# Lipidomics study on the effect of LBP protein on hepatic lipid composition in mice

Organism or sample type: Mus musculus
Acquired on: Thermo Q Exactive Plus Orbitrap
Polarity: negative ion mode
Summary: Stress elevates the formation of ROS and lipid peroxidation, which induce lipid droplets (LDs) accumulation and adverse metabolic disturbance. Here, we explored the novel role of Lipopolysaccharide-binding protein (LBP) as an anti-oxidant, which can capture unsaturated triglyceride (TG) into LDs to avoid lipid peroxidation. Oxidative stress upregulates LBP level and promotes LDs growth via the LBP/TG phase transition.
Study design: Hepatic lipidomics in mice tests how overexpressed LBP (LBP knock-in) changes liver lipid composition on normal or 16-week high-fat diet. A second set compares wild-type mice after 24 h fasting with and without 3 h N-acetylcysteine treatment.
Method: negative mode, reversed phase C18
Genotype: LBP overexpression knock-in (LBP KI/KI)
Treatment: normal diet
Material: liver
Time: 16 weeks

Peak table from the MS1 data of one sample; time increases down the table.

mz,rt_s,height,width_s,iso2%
1686.8588,708,9.3e4,7,-
370.9749,708,4.4e4,5,-
911.6435,710,1.8e5,8,-
868.9069,710,8.9e4,5,-
979.6296,710,8.7e4,7,-
884.6343,711,2.4e5,7,-
875.6815,711,1.2e5,7,-
507.8727,713,4.8e4,61,-
952.6230,713,4.7e4,8,-
1161.7292,713,4.0e4,10,-
846.6185,714,2.4e5,8,-
1279.8179,714,2.0e5,6,-
953.6163,714,1.9e5,7,-
870.5589,714,8.9e4,5,-
914.6062,714,5.8e4,6,-
515.8930,714,4.2e4,28,-
802.5719,715,3.4e5,7,-
838.5540,715,1.7e5,7,-
849.6668,715,1.4e5,7,-
846.5600,715,1.2e5,7,-
1263.8239,715,1.0e5,5,-
906.5420,715,8.4e4,7,-
1021.6014,715,7.7e4,7,-
734.8245,717,6.4e4,30,-
914.5465,717,5.6e4,5,-
214.9923,717,5.1e4,22,-
440.8860,718,1.1e5,65,-
792.6088,718,1.0e5,7,-
692.8517,718,6.8e4,57,-
262.7670,718,5.1e4,58,-
534.8266,718,4.1e4,26,-
770.4916,720,8.8e4,5,-
646.8532,720,8.6e4,33,-
691.4607,721,2.4e5,9,-
694.4605,721,1.1e5,4,-
609.5548,721,7.0e4,15,-
714.8398,721,5.5e4,28,-
792.8556,721,4.8e4,25,-
586.6857,721,4.7e4,21,-
844.6592,722,1.2e5,7,-
624.8651,722,8.9e4,32,-
1193.7826,722,5.6e4,10,-
708.8249,722,5.3e4,32,-
468.8320,722,5.2e4,32,-
786.8390,722,4.8e4,26,-
254.7729,722,4.4e4,30,-
1187.7443,724,1.9e5,11,25
578.8662,724,1.4e5,32,-
368.8868,724,1.3e5,62,-
524.8453,724,1.1e5,36,-
724.8689,724,9.3e4,30,-
604.8684,724,9.1e4,32,-
571.8660,724,5.1e4,32,-
604.8067,724,5.0e4,22,-
568.8365,724,4.2e4,33,-
466.8389,724,4.1e4,55,-
574.8473,724,4.1e4,28,-
656.8818,725,1.5e5,33,-
556.8780,725,7.3e4,33,-
296.8883,725,5.0e4,54,-
500.8492,725,4.8e4,29,-
506.8589,725,4.7e4,29,-
919.6228,725,4.6e4,5,-
312.8735,725,4.3e4,54,-
780.5873,726,1.6e5,7,-
804.5872,726,9.9e4,5,-
1209.7249,726,7.3e4,8,-
458.8774,726,7.3e4,44,-
332.8578,726,4.1e4,29,-
594.8497,726,4.0e4,26,-
322.9019,728,1.2e5,63,-
1496.9126,728,9.9e4,8,-
444.8882,728,7.0e4,35,-
512.8752,728,6.7e4,36,-
660.8200,728,6.4e4,33,-
588.8211,728,6.1e4,59,-
702.8078,728,5.4e4,30,-
682.8169,728,4.2e4,23,-
470.8691,728,4.2e4,54,-
430.8590,728,4.2e4,62,-
760.8388,728,4.1e4,29,-
330.8650,728,3.8e4,23,-
211.8809,729,2.6e5,58,-
238.9299,729,1.5e5,61,-
588.6879,729,1.1e5,23,-
380.7115,729,1.1e5,14,-
572.8496,729,1.0e5,35,-
732.4758,729,9.5e4,6,-
520.8328,729,6.7e4,36,-
498.8462,729,6.5e4,33,-
827.3866,729,5.0e4,23,-
587.6868,729,4.9e4,21,-
686.8339,729,4.1e4,54,-
582.8776,730,2.4e5,35,-
510.8784,730,1.7e5,32,-
640.8373,730,9.0e4,30,-
718.8517,730,8.1e4,30,-
540.8183,730,5.3e4,25,-
314.9304,730,5.1e4,61,-
662.8347,730,5.0e4,26,-
472.9137,730,4.5e4,32,-
740.8429,730,4.4e4,26,-
802.8132,730,4.3e4,25,-
588.8947,732,3.4e5,32,-
442.8914,732,2.1e5,35,-
666.8370,732,1.1e5,32,-
706.4606,732,9.7e4,6,-
796.5817,732,6.6e4,8,-
634.8211,732,6.4e4,41,-
656.8117,732,5.7e4,30,-
644.8469,732,5.6e4,36,-
618.8473,732,5.5e4,26,-
398.8520,732,5.4e4,59,-
550.8599,732,5.1e4,53,-
316.8849,732,4.9e4,204,-
424.9085,732,4.4e4,62,-
350.1231,732,4.3e4,57,-
650.7946,732,3.9e4,18,-
566.9000,733,6.3e4,33,-
758.5667,733,5.8e4,8,-
672.8560,733,5.1e4,33,-
425.8627,733,4.4e4,30,-
712.8341,733,4.0e4,33,-
504.8620,735,1.3e5,33,-
566.8339,735,6.7e4,61,-
469.9102,735,5.8e4,36,-
411.8785,735,4.5e4,62,-
260.7701,735,4.3e4,32,-
728.5564,736,3.2e5,8,-
778.5720,736,3.1e5,7,-
846.5583,736,7.4e4,6,-
796.5440,736,6.5e4,8,-
240.9268,736,5.8e4,61,-
724.8015,736,5.2e4,28,-
526.8645,736,4.2e4,32,-
648.8511,736,4.1e4,21,-
614.8252,736,3.9e4,33,-
468.8937,738,1.4e5,39,-
488.8907,738,6.6e4,43,-
758.4916,738,6.2e4,6,-
252.7759,738,6.1e4,35,-
521.9102,738,5.8e4,30,-
453.9232,738,5.8e4,59,-
215.0637,738,5.2e4,38,-
580.8631,738,4.9e4,28,-
244.8864,738,4.7e4,54,-
469.1073,738,4.2e4,37,-
364.8751,738,3.9e4,37,-
379.9192,739,4.5e4,61,-
814.6364,740,1.1e5,5,-
846.6644,740,9.4e4,5,-
327.2519,740,4.3e4,84,-
834.6190,742,2.3e5,7,-
1016.7213,742,1.3e5,5,-
797.6436,743,2.1e5,8,-
1197.6045,743,2.0e5,7,-
874.6598,743,1.4e5,6,-
1139.5710,743,1.3e5,6,-
941.6327,743,1.1e5,7,-
1002.5967,743,1.1e5,6,-
1265.5919,743,1.0e5,7,-
1275.5462,743,7.2e4,6,-
1259.5748,743,6.0e4,5,-
264.0284,743,5.4e4,84,-
902.6058,743,5.4e4,5,-
325.8601,743,5.0e4,33,-
225.8955,743,4.7e4,21,-
238.8684,743,4.1e4,113,-
987.6281,744,2.4e5,7,-
983.6122,744,2.1e5,12,50
1055.6153,744,2.1e5,7,-
1071.5872,744,2.1e5,7,-
1003.6003,744,2.0e5,7,-
939.5765,744,1.7e5,7,-
1123.6021,744,1.6e5,6,-
214.4176,744,1.5e5,8,-
1051.5997,744,1.5e5,12,55
1191.5873,744,1.3e5,7,-
214.9983,744,1.2e5,58,-
1010.6297,744,1.2e5,7,-
1009.6199,744,9.7e4,7,-
1207.5619,744,9.4e4,6,-
909.6330,744,8.9e4,7,-
1119.5833,744,8.7e4,11,-
493.2387,744,8.7e4,14,-
214.6686,744,8.4e4,7,-
971.6512,744,7.8e4,9,-
207.0644,744,7.6e4,18,-
1187.5716,744,7.5e4,11,-
214.4239,744,7.1e4,7,-
284.1930,744,5.3e4,18,-
1107.6242,744,4.8e4,6,-
472.3332,744,4.6e4,77,-
221.8406,744,4.5e4,36,-
221.1528,744,4.3e4,23,-
805.6190,744,4.2e4,12,-
990.7048,746,2.1e5,5,-
301.5428,746,1.5e5,5,-
804.5710,746,6.1e4,25,-
269.1377,746,4.7e4,98,-
887.6520,746,4.5e4,10,-
1247.3012,747,1.4e5,5,-
223.0263,747,1.4e5,5,-
1250.3014,747,1.3e5,5,-
928.6218,747,1.2e5,12,-
346.0156,747,6.0e4,14,-
798.5590,747,5.8e4,5,-
281.1739,747,5.7e4,32,-
390.9033,747,4.7e4,36,-
253.1427,747,4.6e4,84,-
905.5974,747,4.2e4,11,-
506.3326,747,4.2e4,34,-
513.3763,747,4.1e4,66,-
295.1892,747,3.9e4,19,-
325.2360,747,3.9e4,11,-
957.6005,748,3.3e5,7,39
961.6114,748,3.3e5,7,-
771.6317,748,3.1e5,7,-
913.5605,748,2.6e5,7,-
1029.6003,748,2.4e5,8,24
1045.5715,748,2.3e5,8,-
977.5831,748,2.2e5,7,29
207.9136,748,2.2e5,7,-
1113.5593,748,1.9e5,7,-
883.6173,748,1.9e5,7,-
683.5231,748,1.5e5,5,-
1165.5730,748,1.4e5,7,-
945.6361,748,1.4e5,7,39
780.5868,748,1.3e5,7,-
208.1645,748,1.1e5,7,-
910.6439,748,1.0e5,10,-
976.5798,748,9.8e4,7,-
207.9199,748,9.2e4,5,-
973.5848,748,8.8e4,11,-
239.0577,748,8.7e4,5,-
361.1609,748,8.5e4,12,-
863.6809,748,8.5e4,7,-
1013.6234,748,8.4e4,7,-
1041.5708,748,8.2e4,8,-
344.1331,748,8.0e4,15,-
1019.5753,748,6.2e4,5,-
201.9389,748,5.9e4,16,-
201.1477,748,5.7e4,55,-
224.9110,748,5.6e4,5,-
257.2104,748,5.5e4,80,-
249.1477,748,5.4e4,47,-
293.2103,748,5.3e4,45,-
209.0800,748,5.1e4,8,-
316.0341,748,4.9e4,32,-
208.1704,748,4.8e4,5,-
380.2690,748,4.7e4,25,-
282.2501,748,4.5e4,52,-
231.1220,748,4.3e4,65,-
271.0054,748,4.3e4,18,-
253.1062,748,4.1e4,40,-
224.8016,750,3.1e5,11,-
226.7992,750,2.4e5,10,-
1171.5885,750,2.0e5,10,-
1097.5859,750,1.9e5,8,-
1025.5878,750,1.8e5,8,48
1093.5742,750,1.5e5,8,34
1239.5763,750,1.0e5,8,-
335.8888,750,9.0e4,56,-
981.5484,750,8.9e4,5,-
491.3562,750,8.7e4,18,-
213.0134,750,8.4e4,16,-
1233.5568,750,7.9e4,8,-
1044.5663,750,7.7e4,5,-
1161.5599,750,7.1e4,5,-
236.1034,750,6.5e4,16,-
255.1219,750,5.9e4,15,-
223.9764,750,5.8e4,44,-
403.2615,750,5.8e4,17,-
1177.5409,750,5.7e4,5,-
763.5722,750,5.0e4,12,-
239.9476,750,4.9e4,146,-
298.9998,750,4.9e4,17,-
460.3276,750,4.9e4,95,-
273.1326,750,4.8e4,56,-
230.0473,750,4.4e4,29,-
1171.5211,750,4.2e4,7,-
243.0857,750,4.1e4,183,-
231.8692,750,3.9e4,19,-
289.8835,751,5.2e4,112,-
202.9379,751,4.2e4,29,-
217.1059,753,5.0e4,81,-
412.8497,754,4.1e4,59,-
844.6473,755,2.0e5,7,-
763.6060,757,9.2e4,14,-
488.8903,757,7.3e4,33,-
458.8775,757,7.1e4,61,-
912.6664,757,4.9e4,6,-
214.9492,757,4.8e4,15,-
424.9087,757,4.7e4,138,-
312.8736,757,4.4e4,62,-
395.9057,757,4.2e4,57,-
215.0236,758,5.1e4,36,-
939.6266,758,4.2e4,11,-
886.6498,761,1.7e5,8,-
756.5874,761,9.7e4,7,-
586.6856,761,5.4e4,23,-
798.5984,762,1.0e5,10,-
840.5697,762,9.8e4,7,-
592.8333,762,9.3e4,69,-
908.5554,762,5.9e4,5,-
682.5780,764,1.4e5,5,-
299.1844,764,4.3e4,68,-
728.8083,765,5.0e4,26,-
262.8047,765,4.9e4,77,-
792.7893,765,4.4e4,26,-
284.1930,765,3.9e4,17,-
782.8271,766,3.9e4,25,-
844.6396,768,2.9e5,7,-
936.5754,768,2.8e5,6,-
922.6561,768,1.5e5,7,-
846.6360,768,7.7e4,8,-
313.2002,768,4.3e4,54,-
859.6855,769,1.4e5,8,-
590.8195,769,4.3e4,43,-
707.5908,770,3.1e5,7,-
566.9000,770,5.8e4,58,-
536.8199,770,4.6e4,48,-
468.8324,770,4.0e4,58,-
248.8981,772,7.8e4,171,-
214.9525,772,5.3e4,39,-
447.9063,772,4.4e4,26,-
527.8678,772,4.2e4,13,-
833.6708,773,2.0e5,7,-
964.6282,773,1.1e5,6,-
404.8793,773,7.5e4,224,-
760.8388,773,5.6e4,54,-
511.8495,773,5.5e4,62,-
587.6867,773,5.1e4,19,-
648.8503,773,4.9e4,55,-
392.8356,773,4.6e4,58,-
456.8584,775,1.2e5,155,-
390.8896,775,1.0e5,151,-
901.6580,775,4.7e4,6,-
460.8223,775,4.3e4,76,-
482.8727,775,4.3e4,37,-
325.9042,775,4.3e4,47,-
446.8296,775,4.0e4,33,-
336.9394,776,8.0e4,209,-
827.3863,776,4.2e4,34,-
802.8140,776,4.2e4,25,-
871.6867,777,1.1e5,6,-
702.8080,777,5.7e4,29,-
740.8431,777,5.4e4,54,-
506.8585,777,5.1e4,37,-
514.8166,779,4.7e4,61,-
350.1232,780,4.6e4,75,-
294.1771,780,4.0e4,18,-
1117.6200,782,2.0e5,7,-
877.6981,782,1.7e5,7,-
835.6431,782,1.7e5,7,38
903.6288,782,1.5e5,7,43
1185.6056,782,1.3e5,7,-
971.6165,782,1.2e5,7,44
1127.5743,782,8.7e4,5,-
1039.6047,782,8.6e4,7,-
1043.6162,782,8.4e4,8,-
975.6289,782,8.1e4,7,-
1111.6007,782,6.9e4,5,-
991.6005,782,6.5e4,7,-
1107.5893,782,6.4e4,5,-
1253.5925,782,5.3e4,5,-
211.4179,782,5.2e4,5,-
1321.5790,782,4.4e4,7,-
1049.6328,783,3.0e5,8,19
1247.5740,783,4.2e4,5,-
1092.2987,784,4.1e4,32,-
301.5403,786,4.8e4,21,-
260.7701,786,4.7e4,54,-
434.8593,786,4.1e4,33,-
858.6647,787,9.4e4,8,-
660.8203,788,7.1e4,36,-
718.7832,790,4.7e4,19,-
672.7930,790,4.1e4,36,-
256.8611,790,4.0e4,37,-
722.4918,791,6.5e4,6,-
614.8268,791,4.4e4,22,-
604.8060,791,4.0e4,26,-
719.4924,793,6.9e4,12,-
792.8559,793,5.9e4,57,-
792.7882,793,5.1e4,15,-
704.8106,793,4.1e4,57,-
792.5335,794,3.4e5,7,-
710.6274,794,1.9e5,6,-
700.5978,794,1.1e5,6,43
718.8512,794,9.8e4,63,-
634.8872,794,3.9e4,26,-
380.7117,795,9.4e4,21,-
586.6856,795,6.2e4,21,-
662.8329,795,6.0e4,73,-
249.8060,795,5.5e4,14,-
594.8487,795,5.4e4,14,-
686.8339,795,4.8e4,26,-
587.6869,795,4.2e4,21,-
682.8178,795,4.1e4,44,-
668.5724,797,3.4e5,7,41
